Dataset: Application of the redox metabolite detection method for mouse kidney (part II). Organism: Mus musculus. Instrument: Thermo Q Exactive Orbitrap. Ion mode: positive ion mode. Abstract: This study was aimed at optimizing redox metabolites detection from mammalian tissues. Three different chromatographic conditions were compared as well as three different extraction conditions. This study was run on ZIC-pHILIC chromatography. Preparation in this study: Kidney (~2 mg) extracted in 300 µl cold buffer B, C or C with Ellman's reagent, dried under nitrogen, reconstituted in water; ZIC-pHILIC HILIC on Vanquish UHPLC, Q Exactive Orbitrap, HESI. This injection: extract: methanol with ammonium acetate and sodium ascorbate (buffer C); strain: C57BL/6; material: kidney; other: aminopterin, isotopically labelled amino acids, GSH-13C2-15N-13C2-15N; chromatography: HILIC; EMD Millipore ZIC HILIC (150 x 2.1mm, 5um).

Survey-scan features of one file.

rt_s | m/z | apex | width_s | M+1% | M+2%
1189 | 791.794 | 1.9e5 | 37 | - | -
1189 | 875.777 | 1.7e5 | 31 | - | -
1189 | 771.785 | 1.6e5 | 36 | - | -
1189 | 612.838 | 1.6e5 | 37 | - | -
1189 | 813.775 | 1.4e5 | 31 | - | -
1189 | 550.837 | 1.4e5 | 34 | - | -
1189 | 539.847 | 1.2e5 | 39 | - | -
1189 | 758.821 | 1.1e5 | 37 | - | -
1189 | 551.812 | 1.1e5 | 37 | - | -
1189 | 594.802 | 1.1e5 | 36 | - | -
1189 | 497.856 | 9.3e4 | 37 | - | -
1189 | 166.975 | 8.6e4 | 39 | - | -
1190 | 950.740 | 9.8e4 | 37 | - | -
1199 | 568.785 | 3.1e5 | 10 | - | -
1199 | 630.785 | 1.4e5 | 10 | - | -
1199 | 652.767 | 1.3e5 | 12 | - | -
1199 | 608.776 | 1.2e5 | 10 | - | -
1199 | 674.749 | 1.1e5 | 10 | - | -
1199 | 608.802 | 1.1e5 | 10 | - | -
1199 | 692.785 | 1.1e5 | 9 | - | -
1199 | 670.804 | 1.1e5 | 9 | - | -
1199 | 714.767 | 1.1e5 | 10 | - | -
1199 | 84.911 | 9.5e4 | 43 | - | -
1201 | 290.884 | 1.2e6 | 10 | - | -
1201 | 356.856 | 7.2e5 | 12 | - | -
1201 | 396.848 | 6.2e5 | 10 | - | -
1201 | 462.820 | 4.5e5 | 10 | - | -
1201 | 502.812 | 2.7e5 | 10 | - | -
1201 | 440.839 | 2.1e5 | 10 | - | -
1201 | 418.856 | 2.1e5 | 10 | - | -
1201 | 524.821 | 1.3e5 | 10 | - | -
1201 | 546.804 | 1.1e5 | 9 | - | -
1201 | 586.821 | 9.7e4 | 10 | - | -
1202 | 334.874 | 3.9e5 | 12 | - | -
1202 | 312.892 | 1.7e5 | 13 | - | -
1202 | 584.759 | 1.6e5 | 9 | - | -
1202 | 268.902 | 1.4e5 | 12 | - | -
1202 | 542.857 | 1.3e5 | 13 | - | -
1202 | 480.857 | 1.2e5 | 10 | - | -
1202 | 502.838 | 1.1e5 | 10 | - | -
1202 | 396.874 | 9.8e4 | 10 | - | -
1202 | 648.820 | 9.7e4 | 9 | - | -
1202 | 668.742 | 9.5e4 | 6 | - | -
1202 | 646.759 | 9.3e4 | 7 | - | -
1202 | 690.723 | 8.6e4 | 6 | - | -
1202 | 186.918 | 8.2e4 | 13 | - | -
1202 | 292.882 | 7.8e4 | 10 | - | -
1204 | 184.920 | 1.1e6 | 13 | - | -
1204 | 412.822 | 3.6e5 | 9 | - | -
1204 | 478.794 | 3.3e5 | 9 | - | -
1204 | 518.787 | 1.5e5 | 9 | - | -
1204 | 456.813 | 1.4e5 | 7 | - | -
1204 | 224.912 | 1.0e5 | 12 | - | -
1204 | 562.776 | 9.0e4 | 7 | - | -
1204 | 540.794 | 7.9e4 | 7 | - | -
1205 | 306.858 | 7.4e5 | 10 | - | -
1205 | 372.830 | 4.6e5 | 10 | - | -
1205 | 350.848 | 2.7e5 | 10 | - | -
1205 | 494.768 | 2.4e5 | 7 | - | -
1205 | 328.866 | 1.4e5 | 12 | - | -
1205 | 600.733 | 1.3e5 | 7 | - | -
1205 | 434.830 | 1.2e5 | 9 | - | -
1205 | 534.761 | 1.1e5 | 9 | - | -
1205 | 308.856 | 1.1e5 | 10 | - | -
1205 | 558.831 | 1.0e5 | 9 | - | -
1205 | 496.830 | 8.9e4 | 9 | - | -
1205 | 534.786 | 8.4e4 | 7 | - | -
1207 | 266.865 | 1.2e6 | 12 | - | -
1207 | 388.804 | 3.5e5 | 10 | - | -
1207 | 428.797 | 2.8e5 | 9 | - | -
1207 | 510.742 | 2.2e5 | 9 | - | -
1207 | 268.863 | 1.7e5 | 12 | - | -
1207 | 574.805 | 1.1e5 | 10 | - | -
1207 | 450.804 | 9.7e4 | 9 | - | -
1207 | 472.787 | 9.0e4 | 9 | - | -
1208 | 200.894 | 9.2e5 | 13 | - | -
1208 | 322.832 | 5.1e5 | 10 | - | -
1208 | 366.822 | 2.3e5 | 12 | - | -
1208 | 444.771 | 1.5e5 | 10 | - | -
1208 | 324.830 | 1.1e5 | 12 | - | -
1208 | 488.761 | 9.2e4 | 9 | - | -
1208 | 156.945 | 9.1e4 | 19 | - | -
1208 | 550.759 | 7.9e4 | 7 | - | -
1210 | 78.956 | 8.0e5 | 27 | - | -
1210 | 526.716 | 1.5e5 | 10 | - | -
1210 | 466.778 | 1.1e5 | 12 | - | -
1210 | 590.779 | 1.1e5 | 10 | - | -
1210 | 428.822 | 9.2e4 | 9 | - | -
1210 | 566.734 | 8.5e4 | 9 | - | -
1211 | 282.839 | 1.1e6 | 13 | - | -
1211 | 284.837 | 2.5e5 | 13 | - | -
1211 | 404.778 | 2.5e5 | 12 | - | -
1211 | 344.840 | 1.5e5 | 13 | - | -
1211 | 202.892 | 1.3e5 | 13 | - | -
1211 | 340.804 | 1.1e5 | 13 | - | -
1211 | 528.779 | 8.7e4 | 7 | - | -
1211 | 628.735 | 8.1e4 | 10 | - | -
1213 | 338.806 | 4.0e5 | 13 | - | -
1213 | 382.796 | 3.3e5 | 13 | - | -
1213 | 544.753 | 1.4e5 | 12 | - | -
